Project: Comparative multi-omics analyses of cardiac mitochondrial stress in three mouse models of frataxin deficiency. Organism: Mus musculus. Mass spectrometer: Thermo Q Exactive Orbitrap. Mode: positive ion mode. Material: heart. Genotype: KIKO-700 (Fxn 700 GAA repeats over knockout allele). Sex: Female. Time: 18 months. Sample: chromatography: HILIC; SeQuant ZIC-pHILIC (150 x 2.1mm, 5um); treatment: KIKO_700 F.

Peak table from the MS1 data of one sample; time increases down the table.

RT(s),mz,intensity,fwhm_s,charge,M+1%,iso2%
443,423.135,1.3e5,10,-,-,-
443,133.072,7.9e4,11,-,-,-
443,433.082,5.9e4,14,-,-,-
443,132.106,5.9e4,13,-,-,-
443,376.047,5.7e4,11,-,-,-
443,354.078,5.6e4,11,-,-,-
443,520.133,5.1e4,6,-,-,-
443,136.022,4.9e4,78,-,-,-
443,351.078,4.9e4,24,-,-,-
445,430.157,2.7e5,13,1,19,-
445,271.097,1.3e5,9,-,-,-
445,132.097,8.8e4,10,-,-,-
445,133.099,4.6e4,14,-,-,-
445,96.064,4.0e4,99,-,-,-
445,248.113,3.7e4,9,-,-,-
445,161.092,3.5e4,26,-,-,-
445,130.123,3.1e4,69,-,-,-
445,165.066,3.0e4,26,-,-,-
446,255.119,1.4e5,14,-,-,-
446,248.170,1.1e5,61,-,-,-
446,132.098,8.6e4,9,-,-,-
446,131.118,5.4e4,87,-,-,-
446,198.110,5.0e4,12,-,-,-
446,147.055,4.6e4,10,-,-,-
446,349.029,4.1e4,9,-,-,-
446,164.092,3.5e4,23,-,-,-
446,156.138,3.4e4,71,-,-,-
446,140.070,3.2e4,68,-,-,-
447,229.146,1.6e5,20,-,-,-
447,212.128,1.0e5,23,-,-,-
447,277.101,1.0e5,10,-,-,-
447,125.107,8.4e4,101,-,-,-
447,177.125,7.0e4,12,-,-,-
447,227.139,6.2e4,47,-,-,-
447,334.055,5.6e4,8,-,-,-
447,140.082,5.1e4,76,-,-,-
447,730.167,4.8e4,10,-,-,-
447,318.078,4.0e4,8,-,-,-
447,394.064,3.7e4,8,-,-,-
447,174.124,3.6e4,15,-,-,-
447,373.322,3.3e4,66,-,-,-
447,172.116,3.2e4,69,-,-,-
447,181.015,3.2e4,36,-,-,-
447,294.228,3.1e4,73,-,-,-
447,197.137,2.8e4,15,-,-,-
449,162.076,7.1e4,14,-,-,-
449,212.104,4.2e4,10,-,-,-
449,185.065,3.5e4,17,-,-,-
449,146.980,3.2e4,71,-,-,-
449,236.074,3.0e4,8,-,-,-
450,176.139,3.7e5,22,-,-,-
450,176.135,6.4e4,7,-,-,-
450,83.057,3.0e4,9,-,-,-
451,339.018,1.0e5,36,-,-,-
451,294.155,5.2e4,24,-,-,-
451,760.220,3.0e4,72,-,-,-
451,208.082,2.9e4,30,-,-,-
452,128.954,1.5e5,19,-,-,-
452,196.108,1.3e5,19,-,-,-
452,151.087,6.6e4,37,-,-,-
452,254.996,4.2e4,16,-,-,-
452,322.006,3.6e4,14,-,-,-
452,111.092,3.5e4,74,-,-,-
452,220.971,3.4e4,17,-,-,-
452,302.974,3.0e4,9,-,-,-
452,153.139,2.9e4,61,-,-,-
452,185.059,2.8e4,46,-,-,-
454,171.077,1.1e5,17,-,-,-
454,379.994,5.6e4,14,-,-,-
454,364.017,4.9e4,15,-,-,-
454,329.007,4.8e4,16,-,-,-
454,123.079,3.8e4,57,-,-,-
454,245.186,3.5e4,13,-,-,-
454,344.985,3.1e4,16,-,-,-
455,247.004,1.4e5,13,-,-,-
455,178.086,1.1e5,14,-,-,-
455,146.019,8.1e4,38,-,-,-
455,304.008,5.8e4,18,-,-,-
455,288.032,4.9e4,14,-,-,-
455,297.991,4.3e4,19,-,-,-
455,404.993,3.5e4,9,-,-,-
456,211.996,5.8e4,14,-,-,-
456,191.139,3.2e4,10,-,-,-
456,114.070,3.0e4,37,-,-,-
456,197.009,2.9e4,16,-,-,-
458,199.002,6.6e4,48,-,-,-
458,759.222,3.8e4,78,-,-,-
459,104.992,1.8e5,46,-,-,-
459,307.008,6.6e4,14,-,-,-
459,174.113,4.9e4,27,-,-,-
459,114.062,3.5e4,62,-,-,-
459,153.090,3.4e4,27,-,-,-
459,113.035,3.1e4,87,-,-,-
459,268.998,2.9e4,16,-,-,-
460,141.066,2.6e5,14,-,-,-
460,291.030,4.2e4,14,-,-,-
460,163.050,3.7e4,82,-,-,-
460,367.016,3.5e4,15,-,-,-
460,342.017,3.1e4,12,-,-,-
462,250.054,1.2e5,15,-,-,-
462,290.135,2.9e4,13,-,-,-
462,326.040,2.8e4,10,-,-,-
463,266.031,1.5e5,14,-,-,-
463,192.102,1.3e5,14,-,-,-
463,165.114,6.8e4,69,-,-,-
463,325.047,4.8e4,18,-,-,-
463,284.071,3.9e4,15,-,-,-
463,130.061,3.2e4,61,-,-,-
463,228.072,3.1e4,12,-,-,-
464,249.061,1.5e5,17,-,-,-
464,118.065,1.1e5,15,-,-,-
464,342.061,8.6e4,14,-,-,-
464,326.083,7.0e4,15,-,-,-
464,149.019,5.9e4,14,-,-,-
464,365.128,5.0e4,10,-,-,-
464,383.088,4.8e4,18,-,-,-
464,132.081,4.5e4,18,-,-,-
464,160.037,3.9e4,22,-,-,-
464,328.114,3.6e4,15,-,-,-
464,288.092,2.9e4,13,-,-,-
464,180.079,2.8e4,13,-,-,-
464,203.126,2.7e4,36,-,-,-
465,292.176,3.0e5,12,1,13,-
465,194.103,2.8e5,13,1,9,-
465,303.065,1.4e5,17,-,-,-
465,287.088,7.3e4,18,-,-,-
465,309.070,3.6e4,19,-,-,-
465,247.067,3.1e4,15,-,-,-
467,302.146,2.9e5,13,1,16,-
467,146.060,2.2e5,17,1,11,-
467,487.179,1.7e5,9,1,24,-
467,144.081,1.5e5,15,-,-,-
467,176.092,1.4e5,17,-,-,-
467,282.049,1.3e5,12,-,-,-
467,159.092,1.1e5,15,-,-,-
467,158.081,7.3e4,19,-,-,-
467,509.161,6.7e4,9,-,-,-
467,392.095,6.4e4,12,-,-,-
467,170.060,6.2e4,15,-,-,-
467,304.070,4.9e4,15,-,-,-
467,202.015,4.4e4,15,-,-,-
467,344.092,3.9e4,17,-,-,-
467,252.108,3.4e4,12,-,-,-
468,180.102,8.7e4,24,-,-,-
468,158.118,5.1e4,28,-,-,-
468,337.056,3.6e4,9,-,-,-
468,229.136,3.5e4,13,-,-,-
468,160.076,3.2e4,27,-,-,-
468,424.064,2.9e4,17,-,-,-
468,229.177,2.8e4,19,-,-,-
469,104.053,2.1e5,14,-,-,-
469,230.140,1.0e5,61,-,-,-
469,367.144,4.9e4,10,-,-,-
469,414.077,4.1e4,12,-,-,-
469,366.074,3.7e4,17,-,-,-
469,221.121,3.6e4,13,-,-,-
469,186.995,3.5e4,35,-,-,-
469,154.086,2.7e4,79,-,-,-
471,232.049,1.7e5,14,-,-,-
471,270.058,1.2e5,14,-,-,-
471,194.022,1.1e5,14,-,-,-
471,151.058,6.6e4,13,-,-,-
471,273.076,4.2e4,12,-,-,-
471,359.038,3.8e4,8,-,-,-
471,201.124,3.7e4,62,-,-,-
471,322.081,2.9e4,17,-,-,-
472,224.113,2.2e5,18,1,11,-
472,311.035,1.1e5,14,-,-,-
472,174.039,1.1e5,12,-,-,-
472,289.053,1.0e5,14,-,-,-
472,254.031,1.0e5,15,-,-,-
472,248.027,7.1e4,14,-,-,-
472,150.052,6.0e4,12,-,-,-
472,150.064,4.8e4,14,-,-,-
472,352.011,4.4e4,12,-,-,-
472,181.020,4.2e4,36,-,-,-
472,314.009,3.6e4,12,-,-,-
472,295.057,3.6e4,12,-,-,-
472,164.136,3.5e4,84,-,-,-
472,262.069,3.1e4,8,-,-,-
472,300.033,3.1e4,10,-,-,-
473,223.996,5.5e4,14,-,-,-
473,270.008,4.0e4,12,-,-,-
473,186.149,3.9e4,22,-,-,-
473,209.079,3.3e4,61,-,-,-
473,336.034,3.1e4,13,-,-,-
473,220.971,3.0e4,20,-,-,-
474,152.057,2.2e5,16,-,-,-
474,138.091,8.7e4,30,-,-,-
474,123.092,5.7e4,40,-,-,-
474,167.082,5.1e4,81,-,-,-
474,229.173,4.9e4,46,-,-,-
474,89.071,4.8e4,100,-,-,-
474,227.223,4.5e4,67,-,-,-
474,117.114,3.1e4,35,-,-,-
474,108.068,3.0e4,47,-,-,-
474,193.002,3.0e4,52,-,-,-
474,190.013,2.9e4,8,-,-,-
474,102.034,2.7e4,13,-,-,-
476,188.128,7.5e4,33,-,-,-
476,103.123,7.4e4,24,-,-,-
477,353.001,6.2e4,25,-,-,-
477,83.063,3.1e4,30,-,-,-
477,203.103,3.0e4,21,-,-,-
477,114.070,2.8e4,36,-,-,-
478,168.066,4.5e4,64,-,-,-
478,145.134,3.1e4,83,-,-,-
479,201.052,3.1e4,9,-,-,-
479,144.138,3.0e4,63,-,-,-
479,302.974,2.7e4,15,-,-,-
481,74.096,4.0e5,88,-,-,-
481,129.102,1.0e5,44,-,-,-
482,302.117,7.7e4,14,-,-,-
482,238.987,4.2e4,30,-,-,-
482,259.122,3.6e4,14,-,-,-
482,76.076,3.2e4,55,-,-,-
482,250.981,3.2e4,19,-,-,-
482,237.039,2.9e4,19,-,-,-
483,244.111,3.4e5,14,1,13,-
483,282.120,2.4e5,20,-,-,-
483,160.133,2.1e5,15,-,-,-
483,200.122,1.6e5,15,-,-,-
483,227.087,9.8e4,19,-,-,-
483,378.133,6.0e4,11,-,-,-
483,266.093,5.2e4,14,-,-,-
483,141.048,4.4e4,14,-,-,-
483,211.039,4.3e4,20,-,-,-
483,330.060,4.2e4,12,-,-,-
483,150.078,4.0e4,39,-,-,-
483,238.036,3.5e4,27,-,-,-
483,371.008,2.7e4,16,-,-,-
484,292.992,1.5e5,19,-,-,-
484,193.119,1.2e5,16,-,-,-
484,194.085,6.5e4,69,-,-,-
484,239.139,4.4e4,69,-,-,-
484,195.012,4.3e4,21,-,-,-
484,339.133,4.3e4,14,-,-,-
484,465.015,3.1e4,15,-,-,-
486,120.102,1.7e5,19,-,-,-
486,277.015,8.8e4,21,-,-,-
486,383.011,8.3e4,19,-,-,-
486,307.025,6.4e4,16,-,-,-
486,328.002,5.5e4,21,-,-,-
486,311.040,4.7e4,20,-,-,-
486,252.066,4.6e4,20,-,-,-
486,368.978,4.5e4,24,-,-,-
486,327.018,3.8e4,20,-,-,-
486,610.184,3.4e4,77,-,-,-
486,305.163,2.9e4,14,-,-,-
487,148.097,4.0e5,16,1,7,-
487,353.051,6.6e4,22,-,-,-
487,398.989,5.1e4,20,-,-,-
487,198.124,2.9e4,21,-,-,-
487,283.123,2.8e4,17,-,-,-
487,359.018,2.7e4,14,-,-,-
488,236.038,2.8e5,21,-,-,-
488,252.016,2.3e5,22,-,-,-
488,369.028,5.5e4,22,-,-,-
488,323.003,5.2e4,16,-,-,-
488,197.961,2.9e4,27,-,-,-
488,80.948,2.8e4,34,-,-,-
489,135.003,1.6e5,22,-,-,-
489,172.133,6.2e4,35,-,-,-
489,217.119,5.6e4,16,-,-,-
489,147.077,3.2e4,71,-,-,-
489,229.136,3.2e4,19,-,-,-
491,166.108,1.9e5,16,-,-,-
491,344.985,3.5e4,27,-,-,-
491,222.044,2.8e4,22,-,-,-
492,131.082,1.3e5,67,-,-,-
492,155.082,6.6e4,99,-,-,-
492,230.033,4.7e4,20,-,-,-
493,146.165,3.3e5,54,-,-,-
493,94.065,2.3e5,17,-,-,-
493,182.118,1.1e5,34,-,-,-
493,158.165,7.8e4,69,-,-,-
493,172.119,5.1e4,48,-,-,-
493,177.066,3.5e4,87,-,-,-
494,187.108,1.4e5,15,-,-,-
494,216.123,1.2e5,15,-,-,-
494,143.082,8.8e4,46,-,-,-
496,215.223,1.4e5,69,-,-,-
496,103.087,7.1e4,65,-,-,-
496,219.134,4.7e4,11,-,-,-
496,245.043,3.3e4,49,-,-,-
497,215.139,1.2e5,15,-,-,-
497,265.059,1.0e5,14,-,-,-
497,118.082,8.5e4,10,-,-,-
497,190.108,8.4e4,90,-,-,-
497,257.074,8.3e4,17,-,-,-
497,249.082,7.6e4,14,-,-,-
497,320.040,6.9e4,11,-,-,-
497,128.082,3.6e4,94,-,-,-
497,198.168,3.6e4,78,-,-,-
497,134.071,3.5e4,88,-,-,-
497,228.098,3.3e4,10,-,-,-
498,189.073,2.6e5,10,-,-,-
498,246.095,2.2e5,11,-,-,-
498,263.085,1.6e5,15,-,-,-
498,206.046,1.2e5,14,-,-,-
498,304.062,6.1e4,11,-,-,-
498,305.134,5.3e4,10,-,-,-
498,213.124,4.7e4,57,-,-,-
498,228.028,4.7e4,12,-,-,-
498,265.083,2.8e4,10,-,-,-
499,279.063,1.9e5,12,-,-,-
499,159.113,1.8e5,33,-,-,-
499,162.050,8.7e4,14,-,-,-
499,161.071,4.4e4,81,-,-,-
499,336.121,3.3e4,7,-,-,-
499,139.997,2.7e4,47,-,-,-
501,241.103,2.4e5,14,1,12,14
501,257.081,1.5e5,14,-,-,-
501,291.070,8.2e4,17,-,-,-
501,314.139,4.9e4,9,-,-,-
501,147.113,3.4e4,82,-,-,-
501,267.134,3.2e4,7,-,-,-
502,277.089,2.0e5,10,-,-,-
502,334.105,5.6e4,10,-,-,-
502,301.106,5.2e4,12,-,-,-
502,181.037,4.5e4,49,-,-,-
502,129.139,3.3e4,69,-,-,-
502,153.077,3.3e4,59,-,-,-
502,339.071,3.2e4,14,-,-,-
502,153.102,3.1e4,86,-,-,-
502,380.048,3.0e4,14,-,-,-
503,205.119,3.6e5,11,1,8,-
503,234.077,3.0e5,15,-,-,-
503,186.087,1.7e5,10,-,-,-
503,192.074,1.4e5,11,-,-,-
503,157.097,1.3e5,17,-,-,-
503,203.223,1.1e5,59,-,-,-
503,312.123,9.8e4,10,-,-,-
503,144.982,6.6e4,81,-,-,-
503,250.051,6.0e4,11,-,-,-
503,242.152,4.6e4,15,-,-,-
503,353.100,4.3e4,9,-,-,-
503,315.140,3.9e4,9,-,-,-
503,125.090,3.7e4,35,-,-,-
503,331.118,3.5e4,7,-,-,-
503,112.087,2.9e4,56,-,-,-
503,327.158,2.9e4,6,-,-,-
503,127.061,2.9e4,43,-,-,-
503,126.128,2.8e4,22,-,-,-
504,70.065,2.8e5,14,-,-,-
504,174.149,2.5e5,11,1,10,-
504,159.100,3.9e4,76,-,-,-
504,263.136,3.7e4,11,-,-,-
504,407.116,3.5e4,21,-,-,-
504,171.138,3.3e4,74,-,-,-
504,181.097,3.2e4,66,-,-,-
504,141.005,2.9e4,44,-,-,-
505,214.039,1.1e5,14,-,-,-
505,277.047,1.1e5,17,-,-,-
505,261.070,8.5e4,14,-,-,-
505,198.087,5.9e4,11,-,-,-
505,244.078,3.7e4,15,-,-,-
505,274.059,3.4e4,12,-,-,-
505,83.063,3.0e4,23,-,-,-
507,219.098,2.9e5,11,1,9,-
507,168.102,2.3e5,17,-,-,-
507,241.079,1.5e5,9,-,-,-
507,164.092,1.1e5,12,-,-,-
507,299.119,9.0e4,10,-,-,-
507,328.063,6.6e4,14,-,-,-
507,109.076,5.9e4,76,-,-,-
507,423.094,5.4e4,20,-,-,-
507,198.061,4.4e4,11,-,-,-
507,382.067,4.2e4,11,-,-,-
507,242.062,4.0e4,10,-,-,-
507,115.050,3.9e4,88,-,-,-
507,168.052,3.7e4,78,-,-,-
507,183.033,3.5e4,17,-,-,-
507,318.024,3.5e4,14,-,-,-
507,153.054,3.4e4,14,-,-,-
507,302.046,3.1e4,12,-,-,-
507,310.107,3.0e4,9,-,-,-
507,220.043,3.0e4,11,-,-,-
507,426.068,3.0e4,7,-,-,-
508,347.107,1.4e5,11,-,-,-
508,180.160,8.4e4,92,-,-,-
508,240.066,5.7e4,36,-,-,-
508,391.058,4.0e4,10,-,-,-
508,392.149,3.9e4,11,-,-,-
508,299.066,3.5e4,9,-,-,-
508,313.125,2.8e4,7,-,-,-
508,200.997,2.8e4,24,-,-,-
509,104.110,3.2e5,17,-,-,-
509,239.088,2.7e5,14,1,13,13
509,688.156,9.5e4,11,-,-,-
509,267.137,4.3e4,11,-,-,-
509,167.055,4.2e4,43,-,-,-
509,224.051,2.9e4,12,-,-,-
509,359.104,2.7e4,19,-,-,-
510,185.022,1.8e5,136,-,-,-
510,258.040,8.5e4,12,-,-,-
510,148.114,6.6e4,17,-,-,-
510,280.139,6.6e4,14,-,-,-
510,104.096,6.0e4,6,-,-,-
510,175.023,5.4e4,14,-,-,-
